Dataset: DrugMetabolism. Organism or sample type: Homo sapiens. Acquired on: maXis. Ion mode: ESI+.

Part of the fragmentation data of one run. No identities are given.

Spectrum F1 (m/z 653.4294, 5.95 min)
{"msms": [[299.2542,72],[373.1866,336],[374.1877,64],[375.1815,109],[389.1925,70],[391.1989,999],[392.2001,147],[393.1939,326],[394.1942,143],[653.4273,431]]}

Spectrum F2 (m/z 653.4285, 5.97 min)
{"msms": [[373.1882,260],[374.1890,146],[375.1873,103],[389.1766,93],[390.1883,86],[391.1982,999],[392.2057,300],[393.1946,546],[394.1952,138],[653.4274,411]]}

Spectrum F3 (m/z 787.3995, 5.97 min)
{"msms": [[339.2530,46],[617.4648,55],[619.4916,999],[620.4937,531],[621.4982,121]]}

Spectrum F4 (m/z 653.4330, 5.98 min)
{"msms": [[299.2629,155],[371.1751,180],[373.1872,268],[374.1886,70],[375.1849,75],[389.1804,100],[391.1988,999],[392.1972,138],[393.1941,436],[653.4292,412]]}

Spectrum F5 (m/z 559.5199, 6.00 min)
{"msms": [[97.1008,49],[139.1135,49],[265.2200,64],[271.2449,61],[395.2325,58],[461.3617,49],[527.4903,49],[539.3291,72],[541.4733,74],[559.5220,999]]}

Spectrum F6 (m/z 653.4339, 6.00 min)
{"msms": [[299.2569,79],[371.1770,74],[373.1915,332],[374.2004,98],[389.1782,85],[391.1976,999],[392.1964,221],[393.1976,449],[394.1909,86],[653.4333,299]]}

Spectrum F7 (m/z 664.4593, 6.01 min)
{"msms": [[284.8181,238],[339.1825,208],[360.0289,264],[361.2315,289],[362.2349,254],[435.3838,401],[591.2654,193],[644.4197,248],[661.4745,319],[664.4578,999]]}

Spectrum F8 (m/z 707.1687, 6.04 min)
{"msms": [[281.0509,38],[282.0493,45],[287.0023,41],[356.0750,44],[357.0687,70],[372.0950,50],[373.0965,46],[431.0908,59],[447.1122,64],[707.1673,999]]}

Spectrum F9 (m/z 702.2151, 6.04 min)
{"msms": [[223.0588,575],[297.0846,567],[299.0615,460],[341.0168,497],[355.0682,939],[356.0639,405],[371.1003,999],[429.0847,601],[445.1225,424],[663.4529,876]]}

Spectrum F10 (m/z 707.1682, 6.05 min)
{"msms": [[355.0679,31],[356.0680,57],[357.0824,34],[359.0352,25],[372.0930,27],[373.1041,81],[431.0775,25],[446.1160,25],[448.1208,42],[707.1670,999]]}

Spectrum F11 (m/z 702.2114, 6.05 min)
{"msms": [[285.0076,282],[355.0668,999],[356.0622,269],[357.0685,287],[371.0949,796],[372.0988,323],[429.0885,382],[445.1205,273],[663.4568,843],[664.4584,321]]}

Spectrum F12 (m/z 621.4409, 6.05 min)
{"msms": [[339.2487,234],[340.2505,46],[393.9693,52],[540.0082,146],[558.0151,61],[619.4905,999]]}

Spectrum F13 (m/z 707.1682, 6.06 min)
{"msms": [[285.0118,42],[357.0648,57],[371.1003,106],[373.1093,74],[446.1273,48],[446.7169,35],[607.9645,38],[641.4821,35],[675.4127,65],[707.1696,999]]}

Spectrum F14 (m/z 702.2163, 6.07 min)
{"msms": [[299.0658,257],[355.0720,457],[357.0688,350],[371.1020,971],[372.1056,305],[429.0729,285],[430.0863,234],[445.1273,353],[663.4551,999],[664.4545,339]]}

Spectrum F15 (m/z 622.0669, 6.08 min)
{"msms": [[339.2496,239],[340.2507,52],[477.9889,63],[540.0060,166],[558.0157,67],[619.4918,999],[620.4949,442]]}

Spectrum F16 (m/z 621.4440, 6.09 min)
{"msms": [[339.2498,221],[340.2545,86],[540.0062,131],[558.0162,60],[619.4914,999]]}

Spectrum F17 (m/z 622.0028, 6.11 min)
{"msms": [[339.2503,134],[340.2536,57],[393.9687,61],[455.9858,45],[477.9877,148],[540.0079,224],[558.0078,64],[619.4915,999],[620.4950,393]]}

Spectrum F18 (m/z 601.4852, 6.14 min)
{"msms": [[153.0966,64],[284.8028,62],[301.2672,57],[393.1901,46],[439.6830,50],[580.5065,105],[599.4033,62],[599.4669,329],[599.7902,52],[601.4775,999]]}

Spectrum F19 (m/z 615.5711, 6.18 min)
{"msms": [[175.0317,164],[178.0252,176],[211.0684,156],[254.9344,164],[337.1508,172],[339.2466,999],[446.7267,164],[471.4130,164],[559.5135,282],[613.5312,172]]}

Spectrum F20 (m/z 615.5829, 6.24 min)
{"msms": [[132.9873,93],[321.2341,146],[331.1380,97],[339.2458,88],[339.2959,112],[343.7709,95],[353.9848,95],[410.9991,100],[578.4526,107],[615.5873,999]]}

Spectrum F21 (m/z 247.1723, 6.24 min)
{"msms": [[80.9474,161],[83.0612,58],[107.9665,114],[124.0854,999],[125.0917,50],[148.0852,117],[165.1152,55],[206.1413,107]]}

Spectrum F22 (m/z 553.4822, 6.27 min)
{"msms": [[136.1115,66],[280.2312,80],[295.2609,80],[296.2594,79],[489.4679,79],[517.4781,167],[550.6277,999],[551.3773,82],[551.5181,101],[551.6309,778]]}

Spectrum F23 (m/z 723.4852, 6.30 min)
{"msms": [[551.3293,41],[607.3914,82],[608.3906,96],[663.4581,172],[664.4615,58],[685.4371,999],[686.4380,472],[687.4359,49]]}

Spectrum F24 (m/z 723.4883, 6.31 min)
{"msms": [[607.3961,52],[663.4584,200],[664.4600,96],[685.4386,999],[686.4392,257],[687.4404,111]]}

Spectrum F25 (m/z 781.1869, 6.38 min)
{"msms": [[282.0550,64],[283.0451,65],[301.0630,73],[356.0663,50],[357.0766,54],[371.0944,54],[373.0997,63],[446.1280,57],[663.4548,69],[781.1929,999]]}

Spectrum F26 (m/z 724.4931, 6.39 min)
{"msms": [[607.3851,57],[663.4550,113],[664.4686,52],[685.4359,999],[686.4393,484],[687.4395,108]]}

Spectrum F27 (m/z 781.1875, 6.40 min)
{"msms": [[223.0647,55],[355.0722,136],[357.0731,42],[371.1035,120],[372.1057,74],[373.1152,39],[431.0846,38],[446.1096,51],[504.1066,43],[781.1887,999]]}

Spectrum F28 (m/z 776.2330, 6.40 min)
{"msms": [[223.0584,195],[297.0849,180],[299.0562,241],[341.0224,264],[355.0706,804],[356.0716,212],[371.1015,999],[429.0904,316],[445.1294,314],[503.1109,205]]}

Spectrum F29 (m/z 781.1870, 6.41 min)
{"msms": [[341.0200,46],[355.0663,47],[356.0703,65],[357.0623,52],[371.0966,38],[372.0988,103],[373.1001,106],[445.1142,47],[447.1172,39],[781.1888,999]]}

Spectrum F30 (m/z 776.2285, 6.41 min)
{"msms": [[285.0090,552],[341.0211,311],[355.0683,837],[356.0703,482],[371.0962,999],[372.0996,311],[373.0984,386],[374.1036,456],[430.0790,307],[445.1209,968]]}

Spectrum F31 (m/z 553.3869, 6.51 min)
{"msms": [[110.1041,72],[181.9352,65],[313.2766,65],[377.1785,70],[383.1174,70],[403.1562,65],[517.4479,75],[533.5015,72],[550.6285,999],[551.6308,608]]}

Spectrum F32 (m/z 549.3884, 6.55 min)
{"msms": [[149.1328,300],[181.9545,398],[242.8424,333],[247.0871,366],[306.8248,292],[318.9927,309],[394.8235,349],[421.8591,357],[463.2907,349],[549.3832,999]]}

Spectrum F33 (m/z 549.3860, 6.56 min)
{"msms": [[80.9479,198],[144.1639,384],[191.0276,182],[244.8465,140],[258.2740,163],[260.0638,148],[299.2646,209],[299.3108,163],[503.1192,144],[549.3836,999]]}

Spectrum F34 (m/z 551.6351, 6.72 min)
{"msms": [[107.9695,107],[216.9322,103],[239.0630,110],[258.8123,110],[282.2830,113],[298.3511,188],[299.3444,149],[305.9442,152],[488.7930,129],[551.6319,999]]}

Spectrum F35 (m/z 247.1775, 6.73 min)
{"msms": [[124.0859,999],[125.0882,163],[151.0849,50],[206.1427,249],[222.8699,55]]}

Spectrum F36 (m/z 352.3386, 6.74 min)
{"msms": [[101.0768,124],[104.0047,102],[107.9661,105],[203.1833,99],[245.2294,108],[327.7094,127],[329.3226,999],[330.3127,119],[331.3220,99],[352.3423,726]]}

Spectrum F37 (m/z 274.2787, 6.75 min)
{"msms": [[80.9507,681],[172.9875,999],[190.9720,363],[206.8919,726],[267.8854,477]]}

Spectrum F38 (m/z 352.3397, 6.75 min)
{"msms": [[87.0623,224],[99.0615,214],[141.1104,156],[145.1063,243],[205.0421,149],[235.9781,140],[329.3215,999],[330.3274,431],[347.3512,156],[352.3404,915]]}

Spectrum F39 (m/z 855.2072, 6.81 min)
{"msms": [[225.0434,67],[299.0619,81],[355.0720,180],[356.0723,155],[371.0987,101],[372.1050,115],[373.1080,58],[432.0837,54],[447.1151,69],[855.2090,999]]}

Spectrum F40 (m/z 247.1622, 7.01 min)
{"msms": [[80.9475,105],[124.0869,999],[126.9674,42],[206.1414,91]]}

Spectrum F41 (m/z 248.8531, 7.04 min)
{"msms": [[82.9438,90],[90.9765,67],[124.0860,999],[125.0836,104],[129.9872,84],[148.0872,87],[189.0934,90],[190.0409,51],[241.0490,143],[247.1643,81]]}

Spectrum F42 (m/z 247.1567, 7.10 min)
{"msms": [[80.9490,72],[90.9756,79],[124.0857,999],[125.0905,129],[148.0881,108],[149.0515,93],[165.1102,72],[184.8878,93],[200.9650,72],[235.8945,63]]}

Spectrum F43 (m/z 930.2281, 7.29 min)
{"msms": [[216.9198,300],[293.1762,264],[350.9525,285],[355.0656,385],[357.0719,350],[371.0941,264],[373.1111,278],[378.8730,278],[926.2932,285],[930.2240,999]]}

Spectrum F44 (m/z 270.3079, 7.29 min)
{"msms": [[209.0052,871],[213.0120,999],[242.2509,616],[254.2509,765],[267.2004,446]]}

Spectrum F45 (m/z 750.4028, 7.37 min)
{"msms": [[331.1481,112],[632.4466,112],[693.3589,145],[694.3704,143],[695.3347,153],[709.2932,132],[709.3802,999],[710.3738,358],[711.3753,400],[711.4327,143]]}

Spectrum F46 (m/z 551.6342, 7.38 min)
{"msms": [[90.9758,172],[128.9552,123],[175.0116,160],[186.8856,108],[198.9755,126],[216.9265,135],[298.3449,320],[493.3643,191],[506.9719,108],[551.6268,999]]}

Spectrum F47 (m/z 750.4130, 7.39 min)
{"msms": [[206.8887,136],[216.9259,142],[342.8733,148],[494.3323,136],[649.5114,148],[693.3459,218],[709.3814,999],[710.3785,294],[711.3857,620],[712.3850,291]]}

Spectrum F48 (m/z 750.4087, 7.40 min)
{"msms": [[158.9606,71],[216.9240,96],[219.0927,69],[242.0145,64],[672.8922,67],[693.3459,227],[709.3815,999],[710.3874,456],[711.3786,367],[712.3799,101]]}

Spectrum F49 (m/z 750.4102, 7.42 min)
{"msms": [[203.0670,77],[226.9463,124],[444.8603,70],[631.4306,67],[653.3094,81],[693.3525,236],[709.3859,999],[710.3883,496],[711.3779,377],[712.3851,97]]}

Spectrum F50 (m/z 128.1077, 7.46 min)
{"msms": [[86.0962,780],[116.9679,47],[128.1049,999]]}

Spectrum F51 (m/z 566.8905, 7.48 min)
{"msms": [[90.9811,158],[158.9640,332],[226.9516,999],[282.2866,195],[310.3121,104],[332.8569,106],[362.9232,374],[403.0668,104],[430.9045,132],[462.7730,114]]}

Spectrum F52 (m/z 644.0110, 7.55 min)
{"msms": [[453.8139,72],[473.6989,75],[501.7073,112],[533.7098,159],[572.6425,81],[584.6605,84],[600.6293,81],[613.1908,81],[628.6475,131],[644.0138,999]]}
